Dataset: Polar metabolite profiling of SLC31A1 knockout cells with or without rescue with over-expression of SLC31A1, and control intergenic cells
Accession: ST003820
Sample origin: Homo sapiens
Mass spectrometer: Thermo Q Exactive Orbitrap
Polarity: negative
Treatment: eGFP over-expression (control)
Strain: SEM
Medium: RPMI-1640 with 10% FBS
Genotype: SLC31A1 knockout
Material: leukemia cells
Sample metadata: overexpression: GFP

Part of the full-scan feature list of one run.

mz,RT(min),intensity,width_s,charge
372.958,6.82,7.5e5,3,-
343.967,6.82,6.8e5,4,-
395.995,6.82,6.4e5,6,-
365.975,6.82,6.1e5,4,-
394.758,6.82,5.4e5,11,-
321.986,6.82,5.2e5,3,-
228.013,6.82,5.2e5,3,-
262.988,6.82,4.9e5,3,-
306.967,6.82,4.8e5,6,-
395.181,6.82,4.1e5,11,-
349.979,6.82,4.1e5,6,-
422.996,6.82,4.0e5,3,-
432.920,6.82,3.8e5,3,-
396.934,6.82,3.4e5,13,-
278.983,6.82,2.8e5,4,-
412.956,6.82,2.7e5,5,-
395.054,6.82,2.7e5,5,-
217.003,6.83,3.0e5,13,-
297.883,6.85,4.4e5,48,-
141.017,6.88,7.4e5,26,-
154.996,6.88,2.6e5,6,-
201.025,6.91,1.3e6,22,-
217.083,6.91,5.1e5,10,-
75.009,6.93,2.7e6,10,-
295.885,6.93,5.3e5,41,-
279.060,6.93,5.0e5,5,-
434.128,6.95,1.6e6,10,-
760.964,6.96,2.5e6,10,1
163.025,6.96,2.1e6,13,-
72.993,6.96,1.4e6,24,-
261.042,6.96,1.2e6,5,-
373.017,6.96,7.9e5,6,-
368.993,6.96,6.4e5,8,-
335.043,6.96,5.4e5,6,-
317.067,6.96,4.5e5,8,-
154.995,6.96,4.1e5,8,-
266.999,6.96,3.7e5,4,-
466.002,6.96,3.1e5,8,-
632.998,6.98,3.5e5,3,-
752.972,6.99,3.4e6,6,1
389.012,6.99,3.2e6,5,1
173.009,6.99,2.6e6,16,-
774.960,6.99,1.7e6,8,-
782.946,6.99,1.6e6,10,1
318.064,6.99,1.5e6,4,-
117.019,6.99,1.5e6,27,-
150.017,6.99,1.2e6,10,-
91.249,6.99,1.1e6,8,-
229.959,6.99,8.6e5,9,-
201.040,6.99,8.2e5,6,-
537.009,6.99,7.5e5,6,-
129.032,6.99,7.1e5,8,-
234.062,6.99,4.5e5,5,-
776.959,6.99,4.5e5,6,-
233.030,6.99,4.4e5,8,-
569.976,6.99,4.3e5,6,-
319.048,6.99,4.3e5,5,-
104.035,6.99,4.1e5,6,-
442.969,6.99,4.1e5,5,-
421.014,6.99,4.1e5,6,-
472.943,6.99,4.0e5,6,-
187.072,6.99,3.8e5,10,-
408.015,6.99,3.7e5,3,-
112.999,6.99,3.7e5,57,-
134.049,6.99,3.3e5,8,-
651.091,6.99,3.3e5,8,-
198.986,6.99,3.1e5,8,-
328.013,6.99,3.0e5,6,-
546.942,6.99,2.8e5,5,-
287.923,6.99,2.8e5,19,-
307.047,6.99,2.8e5,6,-
595.976,7.01,3.2e6,8,1
378.988,7.01,1.6e6,5,1
291.008,7.01,1.1e6,6,-
291.053,7.01,9.5e5,6,-
359.002,7.01,9.4e5,6,-
368.982,7.01,9.3e5,5,-
349.059,7.01,6.5e5,6,-
309.046,7.01,5.9e5,6,-
275.041,7.01,5.2e5,6,-
297.009,7.01,4.0e5,3,-
348.030,7.01,3.4e5,5,-
335.053,7.01,3.0e5,3,-
139.999,7.01,2.9e6,8,-
87.009,7.01,2.6e6,11,-
386.973,7.01,2.5e6,8,1
116.035,7.01,1.7e6,10,-
147.049,7.01,1.4e6,8,-
125.036,7.01,1.1e6,8,-
140.986,7.01,1.1e6,5,-
129.019,7.01,1.0e6,11,-
155.046,7.01,1.0e6,8,-
567.020,7.01,1.0e6,4,-
119.035,7.01,9.8e5,8,-
292.011,7.01,9.7e5,8,-
122.007,7.01,9.6e5,8,-
124.991,7.01,8.7e5,6,-
123.015,7.01,8.4e5,8,-
255.996,7.01,8.4e5,5,-
142.015,7.01,8.4e5,11,-
